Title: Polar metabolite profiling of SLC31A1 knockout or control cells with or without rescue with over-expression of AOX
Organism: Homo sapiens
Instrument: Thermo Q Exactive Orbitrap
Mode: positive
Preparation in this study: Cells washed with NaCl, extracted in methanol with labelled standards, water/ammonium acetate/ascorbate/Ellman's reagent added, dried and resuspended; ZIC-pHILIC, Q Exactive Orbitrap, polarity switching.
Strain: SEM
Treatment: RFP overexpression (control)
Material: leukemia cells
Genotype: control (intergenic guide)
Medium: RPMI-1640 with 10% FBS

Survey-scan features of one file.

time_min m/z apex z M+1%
10.58 348.055 7.6e4 - -
10.58 388.029 7.4e4 - -
10.58 211.024 5.9e4 - -
10.58 485.090 4.4e4 - -
10.58 414.950 4.0e4 - -
10.58 210.040 3.9e4 - -
10.58 151.039 3.9e4 - -
10.58 312.071 3.8e4 - -
10.58 152.071 3.8e4 - -
10.58 320.059 3.6e4 - -
10.58 414.103 3.5e4 - -
10.58 310.112 3.0e4 - -
10.58 320.097 2.8e4 - -
10.60 167.034 1.5e5 - -
10.60 287.039 8.6e4 - -
10.60 137.023 5.8e4 - -
10.60 496.110 4.5e4 - -
10.60 189.039 4.1e4 - -
10.60 193.013 3.7e4 - -
10.63 426.123 2.3e5 1 18
10.63 252.993 2.1e5 - -
10.63 271.044 1.2e5 - -
10.63 265.055 1.2e5 - -
10.63 282.082 1.1e5 - -
10.63 225.039 9.3e4 - -
10.63 205.082 7.7e4 - -
10.63 200.040 6.7e4 - -
10.63 173.044 6.5e4 - -
10.63 462.978 6.5e4 - -
10.63 334.076 6.1e4 - -
10.63 462.992 5.5e4 - -
10.63 229.034 4.5e4 - -
10.63 396.093 4.2e4 - -
10.63 376.095 3.9e4 - -
10.63 400.106 3.6e4 - -
10.63 169.013 3.5e4 - -
10.63 346.056 3.3e4 - -
10.63 113.023 3.1e4 - -
10.65 219.050 3.4e5 - -
10.65 411.112 3.2e5 - -
10.65 447.018 2.5e5 - -
10.65 279.070 1.6e5 - -
10.65 441.065 1.6e5 - -
10.65 277.055 1.5e5 - -
10.65 213.039 1.3e5 - -
10.65 458.022 1.3e5 - -
10.65 373.074 1.3e5 - -
10.65 365.106 1.2e5 - -
10.65 407.080 1.2e5 - -
10.65 476.033 1.2e5 - -
10.65 300.092 8.6e4 - -
10.65 185.044 8.1e4 - -
10.65 168.011 8.0e4 - -
10.65 468.999 7.0e4 - -
10.65 139.039 6.7e4 - -
10.65 350.070 6.6e4 - -
10.65 446.021 6.2e4 - -
10.65 333.082 5.7e4 - -
10.65 351.009 5.3e4 - -
10.65 444.079 4.8e4 - -
10.65 165.018 4.3e4 - -
10.65 196.060 3.8e4 - -
10.65 420.112 3.8e4 - -
10.65 412.106 3.7e4 - -
10.65 309.060 3.7e4 - -
10.65 454.997 3.6e4 - -
10.65 130.086 3.1e4 - -
10.68 257.077 2.6e5 - -
10.68 249.108 1.5e5 - -
10.68 201.040 1.4e5 - -
10.68 185.092 1.3e5 - -
10.68 303.081 1.2e5 - -
10.68 424.107 1.2e5 - -
10.68 339.102 9.7e4 - -
10.68 258.061 9.6e4 - -
10.68 345.080 9.3e4 - -
10.68 383.117 9.0e4 - -
10.68 377.070 7.2e4 - -
10.68 241.033 5.9e4 - -
10.68 265.103 5.7e4 - -
10.68 241.067 5.1e4 - -
10.68 351.031 5.1e4 - -
10.68 239.066 4.9e4 - -
10.68 274.103 4.6e4 - -
10.68 443.080 4.0e4 - -
10.68 358.075 3.9e4 - -
10.68 554.009 3.9e4 - -
10.68 125.023 3.8e4 - -
10.68 480.988 3.8e4 - -
10.68 113.071 3.4e4 - -
10.68 217.107 2.9e4 - -
10.70 273.037 1.6e5 - -
10.70 364.097 1.2e5 - -
10.70 246.985 1.2e5 - -
10.70 213.087 6.2e4 - -
10.70 297.021 5.6e4 - -
10.70 286.055 4.8e4 - -
10.70 257.029 4.6e4 - -
10.70 405.112 3.9e4 - -
10.70 313.029 2.9e4 - -
